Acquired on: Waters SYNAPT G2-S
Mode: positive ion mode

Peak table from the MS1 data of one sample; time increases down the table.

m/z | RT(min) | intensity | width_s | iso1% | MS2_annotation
171.1170 | 7.51 | 3.6e3 | 35 | - |
201.1641 | 7.51 | 3.6e3 | 35 | - |
483.2766 | 7.51 | 3.3e3 | 38 | - |
187.1482 | 7.51 | 3.3e3 | 47 | - |
175.1483 | 7.51 | 3.2e3 | 35 | - |
277.1409 | 7.57 | 1.2e4 | 17 | - |
233.1535 | 7.57 | 8.0e3 | 17 | - |
357.2779 | 7.65 | 3.4e4 | 21 | - |
279.1562 | 7.65 | 1.4e4 | 16 | - |
405.1871 | 7.65 | 1.2e4 | 21 | - |
413.3050 | 7.65 | 6.2e3 | 16 | - |
431.3140 | 7.65 | 3.1e3 | 38 | - |
387.1783 | 7.71 | 6.3e3 | 17 | - |
415.3209 | 7.71 | 5.1e3 | 17 | - |
497.3209 | 7.71 | 4.4e3 | 12 | - |
105.0701 | 7.71 | 3.8e3 | 17 | - |
595.2833 | 7.71 | 2.6e3 | 45 | - |
303.1567 | 7.77 | 5.6e3 | 21 | - |
375.1783 | 7.77 | 3.0e3 | 21 | - |
389.1922 | 7.85 | 1.9e4 | 17 | 26 |
335.2193 | 7.85 | 6.6e3 | 17 | - |
115.9644 | 7.85 | 4.2e3 | 114 | - |
133.0640 | 7.85 | 4.0e3 | 77 | - |
456.3174 | 7.85 | 3.0e3 | 21 | - |
445.2936 | 7.91 | 1.0e5 | 12 | 25 |
411.2884 | 7.91 | 5.8e3 | 21 | - |
319.2266 | 7.91 | 5.3e3 | 17 | - |
588.3631 | 7.91 | 4.6e3 | 29 | - |
483.3071 | 7.91 | 4.3e3 | 29 | - |
429.2987 | 7.91 | 3.8e3 | 22 | - |
469.2921 | 7.91 | 3.4e3 | 63 | 29 |
423.3226 | 7.91 | 3.2e3 | 22 | - |
449.3255 | 7.91 | 2.8e3 | 21 | - |
100.9571 | 8.00 | 5.5e3 | 113 | - |
391.1722 | 8.00 | 4.0e3 | 17 | - |
301.2157 | 8.00 | 3.6e3 | 17 | - |
141.9836 | 8.00 | 3.5e3 | 106 | - |
341.2084 | 8.00 | 3.4e3 | 21 | - |
469.3290 | 8.00 | 3.3e3 | 26 | - |
361.1618 | 8.06 | 9.4e3 | 17 | - |
139.9881 | 8.06 | 9.0e3 | 109 | - |
397.3093 | 8.06 | 6.0e3 | 21 | - |
536.3326 | 8.06 | 4.5e3 | 17 | - |
584.3259 | 8.06 | 3.5e3 | 47 | - |
460.2673 | 8.06 | 2.6e3 | 21 | - |
437.1921 | 8.14 | 3.0e4 | 21 | 25 |
453.1662 | 8.14 | 1.5e4 | 17 | - |
279.1234 | 8.14 | 1.4e4 | 24 | - |
570.2808 | 8.14 | 1.2e4 | 64 | 33 |
492.3074 | 8.14 | 8.5e3 | 16 | - |
644.2864 | 8.14 | 6.0e3 | 50 | - |
546.2806 | 8.14 | 4.1e3 | 63 | 31 |
393.3110 | 8.14 | 3.6e3 | 12 | - |
277.1418 | 8.14 | 2.7e3 | 16 | - |
165.0489 | 8.14 | 2.5e3 | 12 | - |
345.1670 | 8.20 | 3.6e5 | 17 | - |
500.2759 | 8.20 | 3.0e5 | 21 | - | LPE 20:5, C25H42NO7P [M+H]+
359.2576 | 8.20 | 2.0e5 | 17 | - |
385.2341 | 8.20 | 1.2e4 | 25 | - |
565.3102 | 8.20 | 6.6e3 | 26 | - |
337.2343 | 8.20 | 5.3e3 | 17 | - |
315.1934 | 8.20 | 5.1e3 | 21 | - |
267.2106 | 8.20 | 4.6e3 | 12 | - |
285.2210 | 8.20 | 3.5e3 | 25 | - |
742.5411 | 8.20 | 2.7e3 | 21 | - |
566.3216 | 8.26 | 3.2e4 | 21 | - |
540.3040 | 8.26 | 1.8e4 | 25 | 33 |
361.2345 | 8.26 | 1.3e4 | 16 | - |
468.3073 | 8.26 | 8.9e3 | 16 | - |
621.2995 | 8.26 | 5.8e3 | 55 | 30 |
343.2239 | 8.26 | 4.7e3 | 21 | - |
441.3351 | 8.26 | 4.7e3 | 16 | - |
303.2314 | 8.26 | 3.9e3 | 21 | - |
305.1712 | 8.26 | 2.8e3 | 21 | - |
526.3131 | 8.26 | 2.8e3 | 59 | - |
516.3046 | 8.34 | 8.7e4 | 26 | - |
643.2831 | 8.34 | 1.9e4 | 50 | - |
464.2815 | 8.34 | 1.4e4 | 34 | - |
623.3139 | 8.34 | 1.2e4 | 43 | 31 |
583.3219 | 8.34 | 1.1e4 | 43 | - |
341.3044 | 8.34 | 6.9e3 | 47 | - |
603.2905 | 8.34 | 4.2e3 | 43 | - |
522.2841 | 8.34 | 4.0e3 | 68 | - |
401.1921 | 8.34 | 3.7e3 | 25 | - |
124.9647 | 8.34 | 3.6e3 | 114 | - |
279.0933 | 8.34 | 3.0e3 | 26 | - |
295.1010 | 8.41 | 8.5e4 | 25 | - |
415.3188 | 8.41 | 4.6e3 | 26 | - |
413.3027 | 8.41 | 4.4e3 | 22 | - |
526.2917 | 8.49 | 2.1e6 | 14 | - | LPE 22:6, C27H44NO7P [M+H]+
385.2730 | 8.49 | 1.4e6 | 17 | 24 |
128.0621 | 8.49 | 4.3e3 | 17 | - |
115.0545 | 8.49 | 3.2e3 | 21 | - |
520.3386 | 8.55 | 6.2e6 | 13 | - | LPC 18:2, C26H50NO7P [M+H]+
544.3381 | 8.55 | 3.7e6 | 13 | 29 |
184.0735 | 8.55 | 1.1e6 | 14 | 5 |
542.3202 | 8.55 | 8.9e5 | 18 | 25 |
566.3200 | 8.55 | 3.7e5 | 13 | 26 | C28H50NNaO7P+
361.2732 | 8.55 | 2.4e5 | 18 | 23 |
502.2915 | 8.55 | 2.4e5 | 13 | 25 |
